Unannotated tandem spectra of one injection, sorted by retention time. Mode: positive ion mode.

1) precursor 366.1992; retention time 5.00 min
88.113 37
201.044 9
223.107 5
279.093 100
282.173 3
283.216 2
284.298 9
306.161 3
324.185 4
366.199 37

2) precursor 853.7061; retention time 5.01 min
175.134 8
233.176 4
291.214 4
541.394 100
575.500 5
576.505 25
835.591 3
836.519 4
836.680 36
853.706 82

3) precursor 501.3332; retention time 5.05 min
102.130 33
111.090 64
163.114 20
219.182 17
239.239 24
321.088 14
441.331 61
445.362 33
457.369 100
483.324 17

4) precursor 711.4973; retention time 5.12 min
59.061 6
59.068 2
88.114 6
711.490 100

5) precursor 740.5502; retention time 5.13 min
59.066 8
88.113 56
184.073 99
348.327 13
350.342 100
430.377 7
551.499 12
680.325 9
681.448 37
682.480 9

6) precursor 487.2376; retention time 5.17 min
57.077 3
88.113 4
97.076 4
147.021 6
147.119 5
165.032 3
361.101 5
417.158 100
445.368 9
487.235 64

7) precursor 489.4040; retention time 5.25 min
59.062 14
99.091 13
204.981 15
317.107 22
377.125 7
428.378 8
429.242 7
429.355 8
472.335 22
489.401 100

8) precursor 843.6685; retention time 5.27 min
184.073 55
503.297 24
559.383 85
723.546 21
739.512 64
783.518 16
783.550 35
825.583 41
826.643 53
843.668 100

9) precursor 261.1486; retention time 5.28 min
98.977 100
99.980 55
140.003 60
141.008 52
141.037 28
158.990 15
159.034 12
159.998 10
201.064 45
201.120 17

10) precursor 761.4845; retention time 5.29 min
163.111 4
179.106 3
184.071 5
219.174 100
526.292 7
620.514 4
632.328 32
688.391 43
744.457 15
761.483 63

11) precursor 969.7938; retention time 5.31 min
117.092 2
175.134 5
233.175 5
291.217 4
349.260 2
407.298 2
465.347 2
657.475 78
952.762 23
969.788 100

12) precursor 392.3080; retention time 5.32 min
57.073 3
71.088 4
113.133 2
149.023 100
150.027 51
167.033 13
168.037 7
262.151 2
279.159 4
280.163 8

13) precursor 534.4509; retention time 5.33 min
88.080 2
88.114 29
102.128 1
106.086 13
143.121 2
165.093 8
397.042 1
429.361 5
493.216 2
534.452 100

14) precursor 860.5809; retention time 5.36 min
413.264 100
414.268 76
469.329 9
469.364 11
470.332 5
470.365 14
624.501 3
675.527 7
800.524 4
802.507 4

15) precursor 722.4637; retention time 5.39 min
102.128 100
184.074 28
185.074 5
581.467 7
621.328 8
621.354 29
623.346 28
623.380 18
654.453 8

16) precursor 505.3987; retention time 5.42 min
59.063 61
114.072 1
115.089 7
165.093 6
181.089 2
445.393 2
470.382 2
487.393 2
488.369 2
505.398 100

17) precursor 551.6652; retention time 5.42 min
59.061 8
59.068 10
88.110 9
89.063 6
123.116 6
295.225 6
395.791 9
464.448 6
469.363 80
551.666 100

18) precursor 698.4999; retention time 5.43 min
119.088 12
337.276 9
519.363 2
533.376 7
638.171 4
653.430 16
653.456 8
663.483 2
680.533 2
698.497 100

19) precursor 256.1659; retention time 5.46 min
84.085 13
85.043 13
89.062 10
105.033 23
127.086 53
154.975 14
163.074 62
214.158 32
239.146 100
256.167 78

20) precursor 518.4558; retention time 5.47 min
88.113 100
88.121 31
100.111 40
364.180 38
367.332 51
385.338 17
419.352 22
431.344 19
483.357 78
500.329 40

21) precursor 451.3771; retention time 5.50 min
151.074 9
165.090 13
177.090 10
279.196 7
293.210 7
321.241 7
373.307 9
391.318 16
409.329 34
451.376 100

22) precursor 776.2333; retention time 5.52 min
281.052 13
341.018 12
355.068 25
371.099 28
429.089 14
445.120 16
593.453 37
717.442 41
741.192 16
776.226 100

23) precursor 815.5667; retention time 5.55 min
184.072 2
219.174 38
233.190 16
362.172 2
742.463 1
756.466 2
757.544 4
798.540 10
804.545 2
815.561 100

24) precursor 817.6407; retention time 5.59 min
179.106 2
184.072 12
219.174 5
730.537 100
800.522 4
817.643 7

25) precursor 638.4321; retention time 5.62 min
88.113 24
223.059 1
279.113 1
335.175 1
453.124 2
509.185 7
565.241 5
621.309 36
638.432 100

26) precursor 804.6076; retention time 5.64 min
184.073 85
219.175 93
220.178 100
221.181 44
222.184 8
414.271 4
731.471 5
745.472 4
787.535 39
801.987 4

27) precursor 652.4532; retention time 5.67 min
60.088 2
102.128 28
283.261 8
325.285 8
337.297 4
429.193 3
473.366 4
617.513 12
635.357 37
652.445 100

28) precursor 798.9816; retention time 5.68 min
149.023 21
184.075 12
261.145 11
279.146 10
391.285 100
391.307 6
392.283 7
613.523 3
780.554 66
780.582 6

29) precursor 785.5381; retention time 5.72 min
184.072 47
219.174 100
220.177 40
487.321 6
600.517 6
605.312 8
666.478 16
725.551 60
756.573 8
778.530 6

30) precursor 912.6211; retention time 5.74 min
184.073 9
781.562 2
854.566 100
912.615 29

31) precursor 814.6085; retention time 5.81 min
184.073 14
631.468 2
755.461 2
756.552 100
780.552 3
781.557 3

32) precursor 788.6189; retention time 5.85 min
184.073 24
361.278 1
599.505 2
603.533 14
605.514 2
647.499 58
730.538 10
770.607 2
780.550 18
788.618 100

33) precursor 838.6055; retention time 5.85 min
184.073 11
780.551 100
838.604 22

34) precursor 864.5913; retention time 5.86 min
184.073 12
806.566 100
864.599 49

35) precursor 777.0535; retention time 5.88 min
184.073 49
542.494 11
645.481 20
666.488 16
725.557 87
730.543 6
756.547 100
768.554 14
769.471 11
777.045 48

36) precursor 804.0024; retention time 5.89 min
184.072 62
413.264 15
619.467 15
620.469 40
621.483 26
744.465 37
745.477 33
782.564 60
783.568 100
784.574 48

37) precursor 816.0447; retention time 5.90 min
184.073 28
645.482 7
757.555 21
782.571 9
802.526 25
803.537 21
806.567 52
807.572 100
808.574 45
816.044 25

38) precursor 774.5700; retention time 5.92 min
184.072 43
464.333 11
585.486 10
591.487 11
707.460 17
715.463 15
744.550 89
745.485 22
745.561 12
766.531 100

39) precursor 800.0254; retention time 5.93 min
184.074 52
391.275 32
392.279 64
524.332 29
767.540 25
782.569 100
783.561 59
783.593 35
791.556 34
800.017 64

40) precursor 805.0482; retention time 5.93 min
146.981 10
184.072 14
599.501 21
621.484 100
622.490 15
745.476 95
746.484 17
802.531 6
803.537 8
805.045 25

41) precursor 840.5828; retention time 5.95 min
184.073 16
782.566 97
840.591 100

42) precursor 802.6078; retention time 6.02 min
146.981 4
184.073 10
219.175 12
220.177 5
597.486 7
619.469 88
743.463 100
744.552 40
799.986 3

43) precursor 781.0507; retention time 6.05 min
184.072 100
696.465 4
721.479 5
732.546 21
733.556 18
754.533 15
755.529 14
769.484 5
770.462 4
781.050 52

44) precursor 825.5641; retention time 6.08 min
184.073 100
185.076 29
186.076 21
478.328 84
550.326 86
623.504 35
697.422 36
767.583 43
785.437 28
806.571 75

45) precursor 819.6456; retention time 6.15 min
184.074 42
718.591 22
732.551 100
760.579 8
761.576 47
783.566 5
804.558 5
805.553 5
806.571 20
808.576 6

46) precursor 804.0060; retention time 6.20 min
184.074 51
185.076 3
599.497 4
621.484 37
745.472 37
758.569 77
782.567 100
783.570 63
784.572 34
804.016 3

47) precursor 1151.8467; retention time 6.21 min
717.587 100
739.572 90
758.565 61
759.574 56
760.572 78
761.578 43
782.560 92
783.569 47
804.547 37
1151.835 69

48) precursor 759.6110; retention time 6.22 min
86.099 4
125.000 10
184.073 100
184.856 3
184.961 5
185.075 36
496.338 3
497.343 4
576.506 2
757.148 15

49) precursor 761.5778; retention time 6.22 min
125.000 1
184.073 24
185.076 11
186.078 9
187.080 1
759.143 1
761.575 100

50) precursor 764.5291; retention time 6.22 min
579.533 72
623.502 86
764.528 100

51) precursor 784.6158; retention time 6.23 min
86.098 2
125.001 6
184.073 100
185.076 49
186.078 23
782.067 9

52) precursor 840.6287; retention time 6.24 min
184.073 12
782.567 100

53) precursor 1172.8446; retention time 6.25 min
184.073 8
758.566 34
759.565 13
780.545 47
781.547 32
782.567 58
783.576 17
804.548 77
805.555 37
1172.833 100

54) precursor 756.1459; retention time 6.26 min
184.072 100
579.520 4

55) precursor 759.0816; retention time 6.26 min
86.098 4
125.000 8
184.073 100
185.075 3
496.339 2
756.148 3

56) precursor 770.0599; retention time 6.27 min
184.073 17
579.533 12
580.536 100
597.489 7
721.474 9
722.482 6
752.552 6
758.567 60
759.572 53
770.057 17

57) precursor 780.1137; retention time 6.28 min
146.982 3
184.073 52
185.075 5
575.502 6
597.482 21
721.478 33
758.565 95
759.570 100
760.571 47

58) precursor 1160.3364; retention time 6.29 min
184.074 6
597.486 7
721.473 5
722.481 5
758.564 47
780.550 100
781.552 27
782.567 33
804.546 33
1160.331 90

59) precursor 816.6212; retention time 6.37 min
184.073 13
758.566 100
816.615 29

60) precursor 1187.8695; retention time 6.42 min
758.567 31
759.569 22
780.553 17
782.559 22
784.581 91
785.581 57
806.566 100
807.569 59
808.577 59
809.585 30

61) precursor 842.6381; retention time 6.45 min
184.073 11
659.497 4
783.492 4
784.582 100
842.628 18

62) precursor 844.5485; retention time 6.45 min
184.072 12
661.501 2
785.497 4
785.585 14
786.589 100

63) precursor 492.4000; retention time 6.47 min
101.111 4
102.129 100
251.045 7
307.105 21
363.172 40
369.017 4
391.282 4
419.232 29
475.294 50
492.404 73

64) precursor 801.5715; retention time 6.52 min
184.073 30
219.172 25
635.493 6
660.502 5
772.580 30
784.583 25
794.564 30
796.587 19
796.620 9
801.569 100

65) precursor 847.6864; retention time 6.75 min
184.073 14
760.583 100
847.681 7

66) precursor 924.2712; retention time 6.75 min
355.071 17
371.102 20
429.097 26
445.123 18
673.513 11
836.591 12
837.612 11
856.582 10
889.238 10
924.263 100

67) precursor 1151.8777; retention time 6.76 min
184.068 3
723.503 4
724.478 3
760.578 100
761.583 70
782.563 93
783.531 11
783.572 36
783.594 4
1023.743 4

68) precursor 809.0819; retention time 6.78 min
184.073 100
625.513 10
673.511 7
749.503 9
760.582 42
761.587 35
782.567 41
783.568 35
797.499 7
809.082 27

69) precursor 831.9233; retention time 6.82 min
124.997 3
184.074 49
185.076 6
524.373 3
528.331 3
773.510 5
786.586 3
810.598 100
811.603 74
812.606 39

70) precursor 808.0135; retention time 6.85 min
184.072 46
185.076 5
786.599 65
787.604 100
788.605 49

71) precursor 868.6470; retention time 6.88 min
184.072 10
810.598 100
868.649 27

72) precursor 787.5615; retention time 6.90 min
86.098 4
125.000 9
184.073 100
184.961 4
185.075 38
524.370 3
525.374 4
604.537 2
785.091 18

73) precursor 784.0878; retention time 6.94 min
124.999 3
184.073 100
185.077 8
600.501 2
758.579 4
760.574 4
764.618 2
765.637 2
780.557 7
781.545 3

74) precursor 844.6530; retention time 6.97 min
184.073 10
786.599 100
844.651 22

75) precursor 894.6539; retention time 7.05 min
184.073 9
809.582 2
811.605 3
836.613 100
894.667 25

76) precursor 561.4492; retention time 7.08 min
207.103 6
231.138 3
249.151 1
263.165 4
264.265 6
291.163 7
447.381 1
477.396 14
516.508 3
561.457 100

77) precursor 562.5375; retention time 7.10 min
89.060 3
133.086 4
159.080 4
177.111 3
195.123 22
201.091 5
517.461 93
527.449 17
545.453 6
562.539 100

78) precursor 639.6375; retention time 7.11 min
88.113 48
264.270 6
516.509 1
534.525 21
552.534 8
639.639 100

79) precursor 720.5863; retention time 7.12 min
184.072 19
579.533 67
720.582 100

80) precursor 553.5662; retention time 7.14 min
252.269 6
253.272 6
264.269 58
265.273 61
282.279 9
283.283 10
505.516 6
517.518 19
535.528 100

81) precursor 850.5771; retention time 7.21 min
184.073 41
762.596 14
763.601 100
790.501 4
791.500 8

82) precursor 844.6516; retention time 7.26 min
184.074 12
682.632 6
784.580 7
786.599 100

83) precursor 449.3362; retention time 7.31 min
59.064 67
337.234 1
350.338 5
366.148 1
419.324 2
449.339 100

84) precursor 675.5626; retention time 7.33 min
59.062 16
88.114 1
640.622 8
657.560 1
658.516 1
675.568 100

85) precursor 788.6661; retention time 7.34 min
86.098 4
125.000 10
184.073 100
184.856 4
184.962 6
185.072 4
185.168 4
504.343 3
524.369 8
786.100 20

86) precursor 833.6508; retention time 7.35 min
650.524 1
650.582 12
774.574 20
833.645 100

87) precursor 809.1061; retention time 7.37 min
184.072 32
506.356 9
625.520 15
748.558 8
749.559 14
774.565 8
784.577 30
788.618 13
790.640 11
809.094 100

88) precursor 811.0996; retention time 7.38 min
146.981 7
184.072 100
605.549 14
627.526 50
628.535 8
751.523 55
752.527 17
774.573 4
788.614 20
811.101 33

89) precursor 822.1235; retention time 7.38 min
184.073 11
627.537 8
650.583 9
751.516 10
763.596 45
774.569 10
788.614 8
810.596 100
811.599 11
822.116 40

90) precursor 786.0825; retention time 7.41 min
125.000 3
184.073 100
602.527 3
726.513 8
762.599 2
767.647 2
783.144 4
783.565 2
786.086 7

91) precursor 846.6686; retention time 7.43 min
184.074 10
788.616 100
846.666 25

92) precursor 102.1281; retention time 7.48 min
57.074 2
58.068 3
60.048 43
60.085 38
74.098 1
102.129 100

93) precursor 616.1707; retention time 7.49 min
498.147 2
557.165 11
599.456 5
614.539 1
616.173 100

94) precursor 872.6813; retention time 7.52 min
184.073 9
814.629 100
872.678 28

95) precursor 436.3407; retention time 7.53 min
71.087 2
113.135 2
149.023 56
167.034 9
279.161 10
353.185 2
391.284 66
406.301 5
419.322 2
436.344 100

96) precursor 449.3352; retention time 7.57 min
59.063 63
162.949 2
222.019 1
262.258 2
350.351 2
410.302 3
419.312 24
419.810 1
449.336 100

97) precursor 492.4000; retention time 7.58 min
60.084 2
100.114 3
101.117 2
102.129 100
307.110 3
363.171 8
391.287 3
419.233 7
475.298 12
492.404 65

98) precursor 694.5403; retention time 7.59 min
579.534 100
663.465 2
694.538 41

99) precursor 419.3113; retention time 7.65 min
88.111 3
127.144 4
149.022 24
162.948 10
262.258 7
275.166 5
288.198 3
402.348 5
410.306 16
419.314 100

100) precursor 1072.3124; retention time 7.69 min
281.049 11
355.068 28
371.098 12
371.115 11
429.082 9
445.109 15
519.142 3
664.452 4
813.684 45
1072.304 100

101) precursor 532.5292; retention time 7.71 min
89.061 6
143.016 27
151.097 36
329.214 37
333.303 6
347.221 8
347.318 6
515.410 93
515.501 5
532.529 100

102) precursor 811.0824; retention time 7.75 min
184.073 77
264.268 7
612.600 8
627.518 8
627.585 51
750.571 18
751.580 100
786.606 12
792.661 18
808.583 13

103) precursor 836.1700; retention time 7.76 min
612.604 2
652.597 79
653.602 11
776.591 100
777.591 21
836.168 17

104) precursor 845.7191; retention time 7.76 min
184.073 17
758.578 4
786.579 4
787.595 10
787.664 100
845.717 24

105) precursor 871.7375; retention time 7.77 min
184.073 15
813.681 100
871.736 16

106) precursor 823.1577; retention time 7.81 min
184.073 20
652.596 16
653.595 13
750.572 20
751.575 20
776.589 26
777.586 15
809.648 100
810.654 98
823.151 72

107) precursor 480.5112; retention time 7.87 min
88.113 19
89.116 8
90.119 1
98.098 1
393.247 1
411.320 3
420.313 3
463.359 1
463.384 2
480.513 100

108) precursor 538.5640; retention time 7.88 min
59.063 81
88.111 53
121.103 19
282.278 10
503.522 76
521.134 39
521.519 100
521.538 19

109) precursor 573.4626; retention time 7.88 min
59.062 26
59.071 4
537.411 5
573.460 100

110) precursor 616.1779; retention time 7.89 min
498.160 1
557.167 12
616.177 100

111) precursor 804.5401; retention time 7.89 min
184.073 28
185.077 7
413.267 92
414.268 100
621.484 28
641.587 9
663.562 19
681.575 8
745.469 30
761.550 62

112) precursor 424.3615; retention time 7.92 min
89.062 25
133.084 27
177.109 16
195.112 10
239.148 100
325.282 7
389.281 5
407.235 7
407.334 62
424.360 98

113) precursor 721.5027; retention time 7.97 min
59.064 4
100.113 4
101.116 1
184.074 1
370.352 1
579.514 1
579.543 1
580.537 17
661.492 1
721.506 100

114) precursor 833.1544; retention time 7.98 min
184.072 3
649.499 3
650.509 3
773.505 4
774.508 4
801.703 2
816.652 5
823.661 5
825.668 2
833.154 100

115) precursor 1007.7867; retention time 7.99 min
413.264 67
617.510 100
823.664 2
1007.778 82

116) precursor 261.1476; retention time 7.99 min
98.975 100
99.981 40
140.004 50
141.007 36
141.036 50
159.041 41
160.035 41
177.076 56
201.094 40
244.209 22

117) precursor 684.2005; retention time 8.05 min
147.065 2
207.031 4
221.084 7
266.999 3
281.051 4
341.017 23
355.069 15
400.984 2
429.088 36
684.199 100

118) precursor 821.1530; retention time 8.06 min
378.373 1
600.598 4
601.627 1
618.620 4
619.613 2
791.618 5
802.666 1
821.156 100

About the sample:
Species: Rattus norvegicus
Sex: Female
Treatment: 8 weeks exercise training
Time: 106 week of age
Material: plasma
Strain: high responder to training (HRT)
Method: RP LC-QTOF
Study: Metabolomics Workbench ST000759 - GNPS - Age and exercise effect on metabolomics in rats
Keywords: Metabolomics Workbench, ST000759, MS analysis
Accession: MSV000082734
